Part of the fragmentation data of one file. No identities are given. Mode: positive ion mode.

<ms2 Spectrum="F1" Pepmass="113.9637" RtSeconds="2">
<mz>113.9636</mz>
<rel_int>999</rel_int>
</ms2>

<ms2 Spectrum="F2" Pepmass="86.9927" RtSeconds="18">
<mz>68.9822 86.9928</mz>
<rel_int>433 999</rel_int>
</ms2>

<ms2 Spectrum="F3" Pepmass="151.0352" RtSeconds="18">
<mz>86.9927 87.9935 88.9902 105.0032 106.0040 107.0008 110.0086 111.0095 112.0062 123.0138 124.0146 125.0114 128.0192 129.0200 129.0227 130.0168 132.9982 133.9989 134.9957 151.0352</mz>
<rel_int>497 70 69 999 128 159 129 18 19 143 19 28 702 89 22 103 310 40 40 75</rel_int>
</ms2>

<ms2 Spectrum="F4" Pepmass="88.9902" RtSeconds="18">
<mz>86.9927 88.9902</mz>
<rel_int>999 167</rel_int>
</ms2>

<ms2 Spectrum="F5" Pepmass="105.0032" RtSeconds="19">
<mz>68.9822 86.9927 87.9933 105.0033</mz>
<rel_int>201 748 18 999</rel_int>
</ms2>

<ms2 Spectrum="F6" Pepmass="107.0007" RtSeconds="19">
<mz>70.9797 88.9903 97.0077 105.0033 107.0008</mz>
<rel_int>167 659 28 23 999</rel_int>
</ms2>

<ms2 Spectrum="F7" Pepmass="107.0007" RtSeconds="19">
<mz>70.9797 88.9903 97.0076 107.0008</mz>
<rel_int>127 332 129 999</rel_int>
</ms2>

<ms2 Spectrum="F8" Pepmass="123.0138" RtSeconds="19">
<mz>79.0543 86.9928 100.0244 105.0033</mz>
<rel_int>470 453 218 999</rel_int>
</ms2>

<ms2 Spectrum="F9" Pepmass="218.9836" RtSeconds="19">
<mz>200.9732 218.9838</mz>
<rel_int>264 999</rel_int>
</ms2>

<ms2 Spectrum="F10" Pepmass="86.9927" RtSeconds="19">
<mz>58.9980 68.9822 86.9927</mz>
<rel_int>8 427 999</rel_int>
</ms2>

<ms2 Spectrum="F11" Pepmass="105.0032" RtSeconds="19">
<mz>68.9822 86.9928 87.9934 105.0033</mz>
<rel_int>180 739 18 999</rel_int>
</ms2>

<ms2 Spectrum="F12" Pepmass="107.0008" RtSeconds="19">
<mz>70.9797 88.9903 97.0076 107.0008</mz>
<rel_int>131 319 217 999</rel_int>
</ms2>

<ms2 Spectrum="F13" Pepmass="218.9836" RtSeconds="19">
<mz>86.9927 87.9935 88.9902 105.0032 106.0040 107.0008 123.0138 124.0146 125.0114 128.0192 129.0200 129.0227 130.0168 132.9982 133.9989 134.9957 145.0346 146.0298 147.0302 151.0088 151.0352 152.0093 152.0357 153.0063 153.0328 218.9836</mz>
<rel_int>497 70 69 999 128 159 143 19 28 702 89 22 103 310 40 40 16 97 10 214 75 26 10 31 12 383</rel_int>
</ms2>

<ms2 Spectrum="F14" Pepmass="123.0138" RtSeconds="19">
<mz>79.0543 86.9928 105.0034</mz>
<rel_int>414 504 999</rel_int>
</ms2>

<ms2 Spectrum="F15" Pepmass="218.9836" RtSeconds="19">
<mz>190.9884 200.9730 218.9838</mz>
<rel_int>64 177 999</rel_int>
</ms2>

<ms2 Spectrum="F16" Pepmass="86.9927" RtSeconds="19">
<mz>68.9822 86.9927</mz>
<rel_int>404 999</rel_int>
</ms2>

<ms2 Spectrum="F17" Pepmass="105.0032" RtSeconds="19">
<mz>68.9822 86.9927 87.9934 105.0033</mz>
<rel_int>365 981 28 999</rel_int>
</ms2>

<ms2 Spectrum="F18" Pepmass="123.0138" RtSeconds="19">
<mz>68.9822 79.0542 86.9927 105.0033</mz>
<rel_int>270 582 690 999</rel_int>
</ms2>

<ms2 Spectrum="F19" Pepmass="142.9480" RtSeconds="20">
<mz>124.9375 142.9483</mz>
<rel_int>250 999</rel_int>
</ms2>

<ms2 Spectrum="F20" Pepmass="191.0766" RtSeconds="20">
<mz>191.0437 191.0767</mz>
<rel_int>127 999</rel_int>
</ms2>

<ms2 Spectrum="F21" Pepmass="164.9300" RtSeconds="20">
<mz>62.9817 118.0791 164.9310</mz>
<rel_int>71 18 999</rel_int>
</ms2>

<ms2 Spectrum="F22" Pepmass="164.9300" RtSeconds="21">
<mz>90.9766 142.9480 158.9641 164.9300</mz>
<rel_int>720 451 403 999</rel_int>
</ms2>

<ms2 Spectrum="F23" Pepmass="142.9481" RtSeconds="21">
<mz>124.9375 142.9483</mz>
<rel_int>470 999</rel_int>
</ms2>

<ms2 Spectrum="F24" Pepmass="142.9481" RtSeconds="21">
<mz>124.9375 142.9482</mz>
<rel_int>266 999</rel_int>
</ms2>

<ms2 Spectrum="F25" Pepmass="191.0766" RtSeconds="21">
<mz>191.0439 191.0767</mz>
<rel_int>111 999</rel_int>
</ms2>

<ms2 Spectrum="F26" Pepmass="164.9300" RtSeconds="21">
<mz>62.9818 118.0792 164.9309</mz>
<rel_int>72 16 999</rel_int>
</ms2>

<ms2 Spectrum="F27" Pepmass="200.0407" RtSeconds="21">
<mz>62.9817 200.0406</mz>
<rel_int>79 999</rel_int>
</ms2>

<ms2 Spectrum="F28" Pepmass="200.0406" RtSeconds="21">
<mz>62.9818 200.0407</mz>
<rel_int>75 999</rel_int>
</ms2>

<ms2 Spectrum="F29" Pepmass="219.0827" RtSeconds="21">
<mz>62.9817 82.9449 86.9930 90.9766 159.0505 177.0610 202.0556 219.0829</mz>
<rel_int>33 55 21 20 173 94 12 999</rel_int>
</ms2>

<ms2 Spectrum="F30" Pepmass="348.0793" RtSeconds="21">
<mz>86.0963 104.1069 198.9747 221.0185 280.0920 281.0951 302.0739 348.0781</mz>
<rel_int>33 165 44 293 999 18 31 58</rel_int>
</ms2>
